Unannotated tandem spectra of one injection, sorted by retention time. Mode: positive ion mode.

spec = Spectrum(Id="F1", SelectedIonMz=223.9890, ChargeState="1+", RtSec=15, peaks=[(218.9835, 100), (200.9231, 48), (190.9884, 35), (218.9342, 28), (128.0192, 27), (200.9729, 17), (162.9935, 6), (146.0297, 6), (134.9989, 6), (130.0167, 5), (110.0088, 5), (172.9780, 5)])

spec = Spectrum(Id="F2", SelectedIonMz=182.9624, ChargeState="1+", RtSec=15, peaks=[(162.9937, 100), (134.9987, 94), (153.0092, 52), (172.9785, 16), (116.9884, 12), (105.0035, 11), (144.9838, 10), (86.9927, 6), (118.9913, 4)])

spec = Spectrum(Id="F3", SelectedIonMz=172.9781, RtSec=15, peaks=[(105.0032, 100), (123.0137, 52), (170.9752, 29), (152.9648, 25), (86.9927, 17), (68.9825, 9), (124.1159, 4), (162.9947, 4)])

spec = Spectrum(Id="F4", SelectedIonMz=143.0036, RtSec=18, peaks=[(119.9876, 100), (137.9981, 86), (60.9509, 37), (82.9449, 25), (101.9770, 8), (129.0199, 6)])

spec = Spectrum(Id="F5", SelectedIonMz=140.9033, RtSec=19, peaks=[(117.9903, 100), (136.0009, 79), (58.9538, 42), (82.9450, 35), (80.9479, 34), (99.9797, 10), (100.0242, 5)])

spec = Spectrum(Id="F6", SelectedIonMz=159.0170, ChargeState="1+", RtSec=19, peaks=[(117.9904, 100), (136.0009, 81), (58.9537, 12), (99.9798, 9), (141.0065, 6), (159.0168, 4)])

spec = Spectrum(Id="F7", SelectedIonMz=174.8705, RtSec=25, peaks=[(149.0081, 100), (140.0025, 53), (80.9480, 24), (137.9991, 11), (105.0032, 11), (151.9375, 8), (130.9972, 8), (123.0137, 7), (172.9726, 5), (107.0005, 5), (150.0064, 5), (80.9522, 4)])

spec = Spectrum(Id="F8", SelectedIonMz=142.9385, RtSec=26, peaks=[(119.9876, 100), (137.9982, 80), (60.9510, 34), (101.9769, 10), (102.0220, 6)])

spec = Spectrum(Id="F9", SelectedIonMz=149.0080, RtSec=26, peaks=[(105.0335, 100), (121.0284, 11), (149.0081, 11), (125.9610, 4)])

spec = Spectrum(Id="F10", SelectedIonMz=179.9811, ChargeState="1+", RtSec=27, peaks=[(100.0242, 100), (179.9809, 43), (118.0348, 43), (82.0139, 12)])

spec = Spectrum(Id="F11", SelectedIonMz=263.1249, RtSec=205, peaks=[(263.1255, 100), (64.9778, 19), (194.9351, 11), (224.2744, 8)])

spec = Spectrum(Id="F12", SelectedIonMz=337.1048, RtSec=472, peaks=[(64.9778, 100), (337.1049, 37), (200.9521, 14), (259.9741, 5), (293.7320, 4)])

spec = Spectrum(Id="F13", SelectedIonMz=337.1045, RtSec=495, peaks=[(64.9778, 100), (337.1057, 38), (200.9516, 16), (155.0267, 4), (134.0411, 4)])

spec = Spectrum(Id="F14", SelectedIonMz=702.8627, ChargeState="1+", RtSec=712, peaks=[(226.9514, 100), (158.9641, 65), (90.9765, 41), (362.9253, 11), (294.9382, 8)])

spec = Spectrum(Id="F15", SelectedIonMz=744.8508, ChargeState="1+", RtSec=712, peaks=[(200.9520, 100), (64.9777, 52), (336.9270, 30), (90.9766, 6), (158.9641, 6), (226.9508, 5), (404.9141, 4)])

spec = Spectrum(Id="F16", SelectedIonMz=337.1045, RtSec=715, peaks=[(64.9777, 100), (337.1044, 16), (200.9527, 12)])

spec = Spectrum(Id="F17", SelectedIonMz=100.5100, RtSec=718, peaks=[(59.9306, 100), (89.0019, 23), (72.9374, 22), (57.9352, 17), (90.9476, 15), (98.0072, 12), (93.9559, 8), (75.9455, 7), (58.9431, 5), (59.0608, 4)])

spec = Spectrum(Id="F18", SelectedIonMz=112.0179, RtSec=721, peaks=[(70.9421, 100), (88.9524, 68), (89.0019, 29), (106.9629, 19), (98.0072, 14)])

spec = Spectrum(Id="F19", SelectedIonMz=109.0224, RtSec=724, peaks=[(67.9352, 100), (86.0064, 33), (85.9454, 5), (77.0012, 5), (103.9559, 4), (72.9373, 4)])

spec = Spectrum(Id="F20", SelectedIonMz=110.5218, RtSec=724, peaks=[(87.0041, 100), (77.9989, 17), (88.0042, 15), (96.0092, 6), (97.0094, 6), (90.9476, 5), (72.9373, 4)])

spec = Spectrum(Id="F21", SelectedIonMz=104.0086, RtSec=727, peaks=[(97.0076, 100), (62.9294, 37), (78.9972, 14), (99.0032, 8), (60.9869, 5)])

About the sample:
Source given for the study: environmental samples
Instrument: Q Exactive
Study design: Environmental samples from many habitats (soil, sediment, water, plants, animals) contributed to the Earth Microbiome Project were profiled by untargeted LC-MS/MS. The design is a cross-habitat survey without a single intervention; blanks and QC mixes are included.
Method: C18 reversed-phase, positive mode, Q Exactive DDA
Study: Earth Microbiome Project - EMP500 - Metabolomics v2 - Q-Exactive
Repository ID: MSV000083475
